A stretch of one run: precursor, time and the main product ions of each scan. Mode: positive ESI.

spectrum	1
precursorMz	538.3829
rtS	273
                  mass relative abundance (%)
              100.0804                     13
              104.0757                      3
              114.0981                    100
              115.1017                      8
              184.0521                      9
              196.1490                     12
              224.1465                     26
              225.1497                      4
              383.2824                      9
              538.3831                     10
$$$$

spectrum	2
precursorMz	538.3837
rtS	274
                  mass relative abundance (%)
              100.0796                     14
              105.0387                      4
              114.0979                     57
              115.1013                      8
              184.0514                     12
              196.1479                      8
              224.1470                     14
              383.2846                      5
              535.2863                    100
              536.2896                     49
$$$$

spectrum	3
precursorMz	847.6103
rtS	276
                  mass relative abundance (%)
              114.0991                      8
              294.1589                      4
              402.2698                     10
              511.3740                      5
              529.3713                     20
              707.4908                     19
              708.4884                      7
              844.5864                      7
              845.5966                     18
              847.6110                    100
$$$$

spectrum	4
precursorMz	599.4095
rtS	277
                  mass relative abundance (%)
              145.0770                     36
              157.0776                     36
              159.0942                     26
              165.0674                     62
              183.0964                     36
              203.1234                     33
              221.1347                     44
              233.1356                     41
              507.3414                     56
              599.4090                    100
$$$$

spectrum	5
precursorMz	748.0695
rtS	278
                  mass relative abundance (%)
              151.0874                     25
              161.0744                     13
              177.1066                     11
              179.0851                     13
              201.1044                     10
              317.2003                     49
              318.2043                     10
              431.8545                     10
              746.0634                     44
              748.0660                    100
$$$$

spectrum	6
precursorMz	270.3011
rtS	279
                  mass relative abundance (%)
               85.0669                      1
               95.0549                      1
              102.0961                      4
              105.0382                      1
              130.9774                      1
              184.1840                      3
              186.2001                     21
              187.2036                      3
              207.0971                      1
              270.3013                    100
$$$$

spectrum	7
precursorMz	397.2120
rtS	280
                  mass relative abundance (%)
              109.0693                     35
              119.0581                     13
              197.1786                     15
              229.1040                     13
              237.0940                     14
              255.1074                     30
              265.1269                     15
              279.1411                     34
              355.1631                     20
              397.2079                    100
$$$$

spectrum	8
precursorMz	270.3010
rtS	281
                  mass relative abundance (%)
              102.0936                      2
              103.0215                      2
              105.0385                      2
              130.9755                      2
              133.0726                      2
              148.9875                      2
              184.1822                      4
              186.1998                     31
              187.2046                      5
              270.3015                    100
$$$$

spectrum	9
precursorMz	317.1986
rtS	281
                  mass relative abundance (%)
              105.0389                     22
              117.0405                     25
              119.0573                     27
              121.0722                     26
              131.0575                     33
              143.0596                     26
              145.0742                     38
              159.0917                     23
              207.0122                     30
              225.0245                    100
$$$$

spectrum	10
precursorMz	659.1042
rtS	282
                  mass relative abundance (%)
              222.0014                     12
              380.0968                      6
              424.0893                     45
              425.0923                     10
              426.0874                     14
              623.1260                    100
              624.1282                     32
              625.1235                     38
              626.1250                     10
              659.1024                     36
$$$$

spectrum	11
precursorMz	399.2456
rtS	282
                  mass relative abundance (%)
              105.0397                     15
              109.0706                    100
              131.0608                     16
              137.0688                     21
              147.0548                     17
              159.0565                     23
              168.0688                     13
              173.0733                     35
              201.1085                     30
              397.1942                     40
$$$$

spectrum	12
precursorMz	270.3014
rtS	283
                  mass relative abundance (%)
              105.0389                      4
              119.0591                      3
              128.0335                      3
              130.9727                      3
              143.0600                      3
              155.0620                      3
              184.1897                      4
              186.2000                     31
              187.2048                      6
              270.3005                    100
$$$$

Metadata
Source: Rivulariaceae (cyanobacteria)
Instrument: maXis
Preparation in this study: Cyanobacteria extracts and SPE fractions; UltiMate 3000 UPLC, Kinetex 1.7 um C18 column (50x2.1 mm), maXis Impact HD Q-TOF, ESI.
This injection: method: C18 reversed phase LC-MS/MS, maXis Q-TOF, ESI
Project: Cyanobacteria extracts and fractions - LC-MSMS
